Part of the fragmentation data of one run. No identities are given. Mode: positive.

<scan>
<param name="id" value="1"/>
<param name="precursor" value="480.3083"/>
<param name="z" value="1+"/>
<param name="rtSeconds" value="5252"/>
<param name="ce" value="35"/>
<mz_values>166.117 339.377 419.407 462.250 463.328</mz_values>
<intensity_values>3 100 4 23 3</intensity_values>
</scan>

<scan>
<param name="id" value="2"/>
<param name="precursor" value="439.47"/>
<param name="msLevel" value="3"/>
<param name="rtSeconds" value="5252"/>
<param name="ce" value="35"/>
<mz_values>126.803 155.063 183.088 211.150 238.899 275.890 302.841</mz_values>
<intensity_values>41 92 23 100 30 47 72</intensity_values>
</scan>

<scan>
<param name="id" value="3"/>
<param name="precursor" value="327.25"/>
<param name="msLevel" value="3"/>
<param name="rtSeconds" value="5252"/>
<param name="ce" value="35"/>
<mz_values>94.773 99.133 126.941 154.998</mz_values>
<intensity_values>10 13 6 100</intensity_values>
</scan>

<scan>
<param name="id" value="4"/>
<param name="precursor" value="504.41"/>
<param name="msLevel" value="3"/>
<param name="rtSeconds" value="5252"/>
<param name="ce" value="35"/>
<mz_values>149.114 154.789 167.199 193.134 245.081 263.263 264.718 293.104 350.434 416.629 417.247 476.448</mz_values>
<intensity_values>7 5 5 3 11 100 4 4 3 8 34 9</intensity_values>
</scan>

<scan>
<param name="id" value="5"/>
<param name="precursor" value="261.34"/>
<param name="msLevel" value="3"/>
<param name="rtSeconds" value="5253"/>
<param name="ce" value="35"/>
<mz_values>77.168 80.882 92.984 132.947 135.131 145.054 149.065 158.970 161.174 215.128 217.452 233.467 243.150</mz_values>
<intensity_values>7 5 4 4 11 10 5 3 3 5 7 4 100</intensity_values>
</scan>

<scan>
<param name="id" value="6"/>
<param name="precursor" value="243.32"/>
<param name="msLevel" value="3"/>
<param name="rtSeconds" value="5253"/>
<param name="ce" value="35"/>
<mz_values>131.182 135.068 147.193 159.161 161.002 187.324 189.029 215.084</mz_values>
<intensity_values>17 48 33 32 20 100 49 76</intensity_values>
</scan>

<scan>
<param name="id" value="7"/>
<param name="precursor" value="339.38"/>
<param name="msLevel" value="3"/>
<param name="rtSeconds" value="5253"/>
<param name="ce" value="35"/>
<mz_values>103.886 109.077 120.863 135.167 148.886 151.134 152.807 163.098 191.164 195.167 206.927 247.227 263.352 265.299</mz_values>
<intensity_values>8 4 13 22 11 8 9 18 4 8 10 35 5 100</intensity_values>
</scan>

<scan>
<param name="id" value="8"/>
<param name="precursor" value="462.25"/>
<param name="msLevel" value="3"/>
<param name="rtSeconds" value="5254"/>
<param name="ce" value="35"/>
<mz_values>150.056 265.548 308.690 339.356 419.125</mz_values>
<intensity_values>14 36 26 7 100</intensity_values>
</scan>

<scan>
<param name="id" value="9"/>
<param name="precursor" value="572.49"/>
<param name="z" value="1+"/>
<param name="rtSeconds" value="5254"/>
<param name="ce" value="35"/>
<mz_values>299.223 327.289 355.390 383.322 387.415 411.398 439.460</mz_values>
<intensity_values>18 59 21 37 5 28 100</intensity_values>
</scan>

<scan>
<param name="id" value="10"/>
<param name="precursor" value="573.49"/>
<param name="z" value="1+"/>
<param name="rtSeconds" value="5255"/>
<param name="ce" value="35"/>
<mz_values>299.331 300.246 327.311 328.243 355.328 356.357 383.421 384.387 411.300 412.473 439.430 440.395 542.071 556.174</mz_values>
<intensity_values>26 8 81 27 14 11 32 25 11 15 100 74 3 5</intensity_values>
</scan>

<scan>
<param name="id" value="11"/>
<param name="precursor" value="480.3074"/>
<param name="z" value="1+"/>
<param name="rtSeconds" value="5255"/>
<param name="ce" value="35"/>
<mz_values>339.338 462.313</mz_values>
<intensity_values>100 19</intensity_values>
</scan>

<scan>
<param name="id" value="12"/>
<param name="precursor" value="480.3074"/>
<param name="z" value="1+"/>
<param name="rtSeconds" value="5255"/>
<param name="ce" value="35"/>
<mz_values>184.074 341.385 446.480 464.467 465.403</mz_values>
<intensity_values>15 8 3 100 3</intensity_values>
</scan>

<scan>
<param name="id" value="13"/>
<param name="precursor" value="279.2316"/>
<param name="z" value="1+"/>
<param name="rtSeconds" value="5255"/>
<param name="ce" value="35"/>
<mz_values>94.987 123.097 136.921 163.083 165.095 167.027 177.031 179.026 180.837 195.089 204.885 209.128 223.192 261.181</mz_values>
<intensity_values>7 9 16 12 10 7 7 7 9 14 13 19 25 100</intensity_values>
</scan>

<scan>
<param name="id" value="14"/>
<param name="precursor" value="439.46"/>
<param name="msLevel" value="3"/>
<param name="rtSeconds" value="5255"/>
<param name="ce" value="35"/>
<mz_values>165.339 183.262 210.507 211.137</mz_values>
<intensity_values>95 94 100 94</intensity_values>
</scan>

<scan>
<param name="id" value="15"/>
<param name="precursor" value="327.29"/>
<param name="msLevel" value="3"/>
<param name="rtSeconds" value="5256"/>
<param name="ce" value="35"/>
<mz_values>95.361 98.777 127.062 137.069 154.956 239.058</mz_values>
<intensity_values>3 28 17 9 100 4</intensity_values>
</scan>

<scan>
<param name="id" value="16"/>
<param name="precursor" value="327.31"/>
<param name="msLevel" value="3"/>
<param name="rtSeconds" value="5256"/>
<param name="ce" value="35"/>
<mz_values>94.994 154.600</mz_values>
<intensity_values>41 100</intensity_values>
</scan>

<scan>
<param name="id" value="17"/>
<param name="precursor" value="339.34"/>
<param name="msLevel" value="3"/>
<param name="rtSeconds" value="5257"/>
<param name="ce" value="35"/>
<mz_values>109.153 112.956 120.959 125.034 134.835 149.101 163.197 165.079 177.167 183.265 191.197 205.204 247.239 265.252</mz_values>
<intensity_values>16 14 57 24 24 15 18 19 21 16 35 13 45 100</intensity_values>
</scan>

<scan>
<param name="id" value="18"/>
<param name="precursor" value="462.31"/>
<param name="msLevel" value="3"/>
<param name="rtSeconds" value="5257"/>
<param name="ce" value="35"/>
<mz_values>131.910 279.605 416.353 419.214 444.360</mz_values>
<intensity_values>12 40 5 100 29</intensity_values>
</scan>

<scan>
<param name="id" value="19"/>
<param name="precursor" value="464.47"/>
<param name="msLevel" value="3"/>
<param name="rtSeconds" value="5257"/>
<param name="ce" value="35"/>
<mz_values>163.156 282.460 290.346 405.294</mz_values>
<intensity_values>4 5 8 100</intensity_values>
</scan>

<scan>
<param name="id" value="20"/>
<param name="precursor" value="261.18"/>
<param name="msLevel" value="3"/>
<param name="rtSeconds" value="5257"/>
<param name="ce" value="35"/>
<mz_values>104.921 133.237 137.033 146.967 159.185 161.175 187.085 189.168 214.970 217.103 233.121 241.753 243.181</mz_values>
<intensity_values>31 8 7 7 7 5 16 9 16 22 18 7 100</intensity_values>
</scan>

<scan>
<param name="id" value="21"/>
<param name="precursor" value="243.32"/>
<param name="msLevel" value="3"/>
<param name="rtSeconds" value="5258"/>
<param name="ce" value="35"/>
<mz_values>93.264 120.687 122.964 133.166 135.215 145.076 147.332 159.029 173.067 175.240 187.054 201.254</mz_values>
<intensity_values>5 7 10 10 43 8 12 15 25 9 100 8</intensity_values>
</scan>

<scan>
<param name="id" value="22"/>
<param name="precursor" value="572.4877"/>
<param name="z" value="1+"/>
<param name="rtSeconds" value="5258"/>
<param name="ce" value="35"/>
<mz_values>299.305 327.297 355.325 383.417 387.412 411.432 439.427 562.770</mz_values>
<intensity_values>18 67 17 36 5 23 100 3</intensity_values>
</scan>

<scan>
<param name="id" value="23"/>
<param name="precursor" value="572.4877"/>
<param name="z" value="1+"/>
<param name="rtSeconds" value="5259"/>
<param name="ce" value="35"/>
<mz_values>195.041 299.286 327.268 355.273 356.316 383.334 384.352 411.443 412.272 439.447 440.238 440.869 468.505 555.504</mz_values>
<intensity_values>5 29 69 37 6 17 20 25 15 100 81 4 10 5</intensity_values>
</scan>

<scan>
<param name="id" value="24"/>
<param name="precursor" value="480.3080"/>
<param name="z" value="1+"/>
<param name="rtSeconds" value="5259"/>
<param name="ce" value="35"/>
<mz_values>184.113 309.360 408.381 421.260 464.394</mz_values>
<intensity_values>31 6 3 3 100</intensity_values>
</scan>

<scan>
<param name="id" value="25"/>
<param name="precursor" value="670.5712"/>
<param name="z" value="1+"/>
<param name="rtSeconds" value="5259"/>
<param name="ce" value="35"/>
<mz_values>355.389 383.427 397.213 425.445 470.337 475.184 527.326 529.741 537.545 565.447 574.550 578.542 652.400 653.155</mz_values>
<intensity_values>30 11 19 25 3 3 4 3 38 100 3 3 31 48</intensity_values>
</scan>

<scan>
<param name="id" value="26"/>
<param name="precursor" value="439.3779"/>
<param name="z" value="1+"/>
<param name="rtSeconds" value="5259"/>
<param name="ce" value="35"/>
<mz_values>154.979 162.989 183.783 193.050 238.973 277.095 309.154 367.939 369.334 383.402 391.125 421.257 422.101</mz_values>
<intensity_values>100 16 14 15 21 13 22 20 51 12 34 23 24</intensity_values>
</scan>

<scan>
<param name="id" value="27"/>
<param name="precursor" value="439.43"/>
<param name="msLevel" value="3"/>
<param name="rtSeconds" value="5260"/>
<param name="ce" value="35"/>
<mz_values>137.202 142.589 154.984 183.041 192.965 211.024 239.039</mz_values>
<intensity_values>8 11 100 10 11 41 25</intensity_values>
</scan>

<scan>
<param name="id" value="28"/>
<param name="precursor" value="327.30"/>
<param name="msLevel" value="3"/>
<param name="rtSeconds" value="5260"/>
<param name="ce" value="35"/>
<mz_values>95.162 98.755 155.031 238.555</mz_values>
<intensity_values>22 100 83 10</intensity_values>
</scan>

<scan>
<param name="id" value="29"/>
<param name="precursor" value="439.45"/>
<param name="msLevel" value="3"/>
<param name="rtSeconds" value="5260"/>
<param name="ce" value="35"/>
<mz_values>183.203 183.899 210.840 229.221 239.155</mz_values>
<intensity_values>67 26 100 61 98</intensity_values>
</scan>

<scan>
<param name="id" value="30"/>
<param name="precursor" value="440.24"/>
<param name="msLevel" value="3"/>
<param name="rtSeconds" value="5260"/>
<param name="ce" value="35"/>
<mz_values>126.794 137.289 155.154 183.243 211.070 230.586 337.579 367.480 434.195</mz_values>
<intensity_values>75 75 52 89 100 65 41 98 27</intensity_values>
</scan>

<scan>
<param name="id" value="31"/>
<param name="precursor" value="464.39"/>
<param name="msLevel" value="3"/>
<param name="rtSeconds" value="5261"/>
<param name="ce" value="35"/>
<mz_values>184.207 207.361 405.261 416.708</mz_values>
<intensity_values>6 3 100 7</intensity_values>
</scan>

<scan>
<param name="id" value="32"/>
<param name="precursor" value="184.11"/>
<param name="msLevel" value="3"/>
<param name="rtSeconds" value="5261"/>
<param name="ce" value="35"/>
<mz_values>60.077 85.976 125.204</mz_values>
<intensity_values>17 100 27</intensity_values>
</scan>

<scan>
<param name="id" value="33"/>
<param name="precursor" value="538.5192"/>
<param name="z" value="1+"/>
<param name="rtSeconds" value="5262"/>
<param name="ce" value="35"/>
<mz_values>520.422</mz_values>
<intensity_values>100</intensity_values>
</scan>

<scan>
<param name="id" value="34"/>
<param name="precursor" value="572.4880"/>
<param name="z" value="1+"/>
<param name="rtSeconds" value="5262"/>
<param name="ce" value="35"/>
<mz_values>299.261 300.250 327.288 328.210 355.266 356.335 383.291 384.416 411.407 412.432 439.419 440.398 555.537</mz_values>
<intensity_values>21 6 73 25 22 6 32 14 26 16 100 59 3</intensity_values>
</scan>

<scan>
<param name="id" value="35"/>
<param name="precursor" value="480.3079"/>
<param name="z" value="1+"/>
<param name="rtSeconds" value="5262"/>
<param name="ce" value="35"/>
<mz_values>184.033 341.336 464.345</mz_values>
<intensity_values>19 7 100</intensity_values>
</scan>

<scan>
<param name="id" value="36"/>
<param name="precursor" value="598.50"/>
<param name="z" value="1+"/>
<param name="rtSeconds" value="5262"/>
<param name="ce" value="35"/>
<mz_values>255.802 299.321 308.248 327.242 355.249 381.405 383.391 409.154 409.797 437.490 465.457 518.626 581.000 581.658</mz_values>
<intensity_values>8 33 7 21 14 22 9 27 7 53 100 24 17 36</intensity_values>
</scan>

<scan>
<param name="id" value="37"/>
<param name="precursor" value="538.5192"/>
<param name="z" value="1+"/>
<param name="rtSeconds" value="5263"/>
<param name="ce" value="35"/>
<mz_values>264.630 267.370 297.394 367.169 407.198 521.491</mz_values>
<intensity_values>3 7 2 4 4 100</intensity_values>
</scan>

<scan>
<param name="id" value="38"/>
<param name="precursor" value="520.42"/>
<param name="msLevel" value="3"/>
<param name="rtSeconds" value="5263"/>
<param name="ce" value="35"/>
<mz_values>252.268 264.323 282.381 490.425 502.455</mz_values>
<intensity_values>7 100 3 11 63</intensity_values>
</scan>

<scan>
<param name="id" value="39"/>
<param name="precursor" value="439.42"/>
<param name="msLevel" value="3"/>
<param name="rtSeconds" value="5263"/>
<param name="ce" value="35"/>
<mz_values>211.002 275.931</mz_values>
<intensity_values>100 24</intensity_values>
</scan>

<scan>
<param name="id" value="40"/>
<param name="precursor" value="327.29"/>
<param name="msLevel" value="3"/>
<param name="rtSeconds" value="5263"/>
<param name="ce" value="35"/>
<mz_values>98.939 155.095</mz_values>
<intensity_values>53 100</intensity_values>
</scan>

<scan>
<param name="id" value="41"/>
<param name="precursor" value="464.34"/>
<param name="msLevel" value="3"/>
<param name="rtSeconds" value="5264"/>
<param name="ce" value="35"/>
<mz_values>162.942 269.300 405.291 421.354</mz_values>
<intensity_values>4 3 100 8</intensity_values>
</scan>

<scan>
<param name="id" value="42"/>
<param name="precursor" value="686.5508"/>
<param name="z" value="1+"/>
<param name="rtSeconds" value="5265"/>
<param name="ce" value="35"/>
<mz_values>355.379 381.411 383.341 398.670 404.224 409.417 411.401 439.304 469.033 521.517 549.417 566.427 637.631 668.399</mz_values>
<intensity_values>68 19 68 18 19 42 45 21 29 77 63 36 100 37</intensity_values>
</scan>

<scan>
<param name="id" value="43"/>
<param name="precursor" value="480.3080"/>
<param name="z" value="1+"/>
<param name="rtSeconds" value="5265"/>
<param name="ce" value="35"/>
<mz_values>188.039 205.110 237.247 309.333 340.408 341.047 419.357 420.192 421.359 445.915 463.181</mz_values>
<intensity_values>3 2 3 2 89 9 3 6 8 4 100</intensity_values>
</scan>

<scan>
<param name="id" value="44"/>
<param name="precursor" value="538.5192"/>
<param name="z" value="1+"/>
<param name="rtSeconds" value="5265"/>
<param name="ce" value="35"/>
<mz_values>183.133 349.083 359.427 424.214 449.316 455.107 478.366 493.112 521.463 522.289 530.947</mz_values>
<intensity_values>3 4 3 7 2 3 5 3 100 6 7</intensity_values>
</scan>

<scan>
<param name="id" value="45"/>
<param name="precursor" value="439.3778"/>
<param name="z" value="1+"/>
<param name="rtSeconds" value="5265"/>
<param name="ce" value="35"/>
<mz_values>155.017 183.017 210.880 229.112 247.244 275.091 293.181 366.680 371.361 383.047 383.654 403.173 420.873 421.482</mz_values>
<intensity_values>100 61 74 22 15 13 20 14 25 22 18 14 33 66</intensity_values>
</scan>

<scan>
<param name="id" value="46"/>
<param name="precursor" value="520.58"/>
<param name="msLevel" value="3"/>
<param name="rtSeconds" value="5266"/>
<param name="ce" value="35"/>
<mz_values>211.363 252.104 256.359 264.268 265.072 282.430 395.206 490.505 502.420</mz_values>
<intensity_values>2 5 2 100 8 9 2 4 49</intensity_values>
</scan>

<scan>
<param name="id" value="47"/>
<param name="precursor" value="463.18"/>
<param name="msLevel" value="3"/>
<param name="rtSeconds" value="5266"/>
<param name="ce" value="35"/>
<mz_values>118.241 194.302 266.468 275.366 420.314 445.246</mz_values>
<intensity_values>10 21 100 31 83 38</intensity_values>
</scan>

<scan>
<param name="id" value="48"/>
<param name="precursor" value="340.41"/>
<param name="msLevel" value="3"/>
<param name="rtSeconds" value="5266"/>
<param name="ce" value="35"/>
<mz_values>107.117 111.107 122.035 135.218 135.961 149.176 164.300 178.340 195.182 210.192 248.312 265.096 266.179 286.466</mz_values>
<intensity_values>19 19 16 18 47 65 48 27 11 34 56 73 100 11</intensity_values>
</scan>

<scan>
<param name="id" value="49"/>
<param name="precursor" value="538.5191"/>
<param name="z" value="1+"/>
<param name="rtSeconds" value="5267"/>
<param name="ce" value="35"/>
<mz_values>323.225 520.426</mz_values>
<intensity_values>3 100</intensity_values>
</scan>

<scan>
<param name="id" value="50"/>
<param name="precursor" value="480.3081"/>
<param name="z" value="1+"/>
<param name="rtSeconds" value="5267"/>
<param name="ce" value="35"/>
<mz_values>339.331 340.407 393.228 420.238 462.166 463.222</mz_values>
<intensity_values>19 94 2 3 7 100</intensity_values>
</scan>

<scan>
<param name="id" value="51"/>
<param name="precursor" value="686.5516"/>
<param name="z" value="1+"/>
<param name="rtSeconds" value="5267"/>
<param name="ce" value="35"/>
<mz_values>355.326 383.139 409.451 413.359 521.557 528.405 549.652 564.332 566.517 567.311 614.878 637.632 643.104 669.274</mz_values>
<intensity_values>100 67 59 18 35 20 44 28 72 28 25 83 29 17</intensity_values>
</scan>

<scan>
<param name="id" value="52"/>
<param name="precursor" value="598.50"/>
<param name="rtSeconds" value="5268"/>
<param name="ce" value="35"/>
<mz_values>327.365 353.255 355.390 373.154 381.204 383.424 409.280 411.259 465.552 581.222 582.038</mz_values>
<intensity_values>45 22 33 12 10 23 43 4 100 47 6</intensity_values>
</scan>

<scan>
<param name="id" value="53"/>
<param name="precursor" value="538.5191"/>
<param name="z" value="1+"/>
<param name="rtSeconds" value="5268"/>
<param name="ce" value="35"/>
<mz_values>316.380 335.218 344.691 493.436 521.549 522.492</mz_values>
<intensity_values>4 5 3 3 100 2</intensity_values>
</scan>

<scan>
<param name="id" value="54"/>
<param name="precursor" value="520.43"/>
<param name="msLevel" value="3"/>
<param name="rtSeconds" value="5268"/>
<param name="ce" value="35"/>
<mz_values>252.258 256.460 264.420 282.388 490.886 502.596</mz_values>
<intensity_values>10 12 100 12 3 50</intensity_values>
</scan>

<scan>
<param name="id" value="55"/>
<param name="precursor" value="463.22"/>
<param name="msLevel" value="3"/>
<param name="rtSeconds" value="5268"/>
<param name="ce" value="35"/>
<mz_values>155.014 218.818 252.973 265.282 266.438 309.510 339.695 420.091 435.294 445.242</mz_values>
<intensity_values>7 2 3 3 6 22 4 100 4 3</intensity_values>
</scan>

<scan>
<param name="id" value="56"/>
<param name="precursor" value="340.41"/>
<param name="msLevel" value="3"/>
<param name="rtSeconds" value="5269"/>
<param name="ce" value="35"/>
<mz_values>110.037 110.919 115.672 121.030 135.895 138.968 149.111 164.866 192.432 195.996 247.349 248.330 266.214 304.482</mz_values>
<intensity_values>20 20 22 13 28 17 17 37 18 29 17 100 43 27</intensity_values>
</scan>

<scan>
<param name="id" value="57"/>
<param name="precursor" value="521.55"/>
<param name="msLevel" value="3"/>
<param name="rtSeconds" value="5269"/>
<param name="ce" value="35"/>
<mz_values>236.196 237.235 247.366 264.415 265.352 503.515</mz_values>
<intensity_values>4 36 25 17 100 31</intensity_values>
</scan>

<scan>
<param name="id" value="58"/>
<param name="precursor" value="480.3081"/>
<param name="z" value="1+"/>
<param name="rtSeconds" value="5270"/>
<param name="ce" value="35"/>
<mz_values>340.388 420.278 462.251 463.321</mz_values>
<intensity_values>70 4 12 100</intensity_values>
</scan>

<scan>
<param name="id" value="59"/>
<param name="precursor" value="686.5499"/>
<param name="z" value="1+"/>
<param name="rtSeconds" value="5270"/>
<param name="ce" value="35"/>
<mz_values>357.699 383.368 397.317 403.479 409.295 418.385 521.751 538.543 566.756 567.551 637.466 641.330 654.918 669.465</mz_values>
<intensity_values>22 50 42 22 24 20 19 35 38 28 100 27 85 25</intensity_values>
</scan>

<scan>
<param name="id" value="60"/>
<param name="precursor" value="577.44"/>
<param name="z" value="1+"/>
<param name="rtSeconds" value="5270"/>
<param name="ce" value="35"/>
<mz_values>321.336 326.217 327.393 349.336 405.403 422.675 427.163 429.155 433.276 439.519 461.420 464.958 488.569 541.240</mz_values>
<intensity_values>25 14 6 16 23 7 10 7 32 49 100 10 7 6</intensity_values>
</scan>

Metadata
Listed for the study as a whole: food metagenome, blank sample
Acquired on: LTQ-FT (Thermo Fisher Scientific)
Sample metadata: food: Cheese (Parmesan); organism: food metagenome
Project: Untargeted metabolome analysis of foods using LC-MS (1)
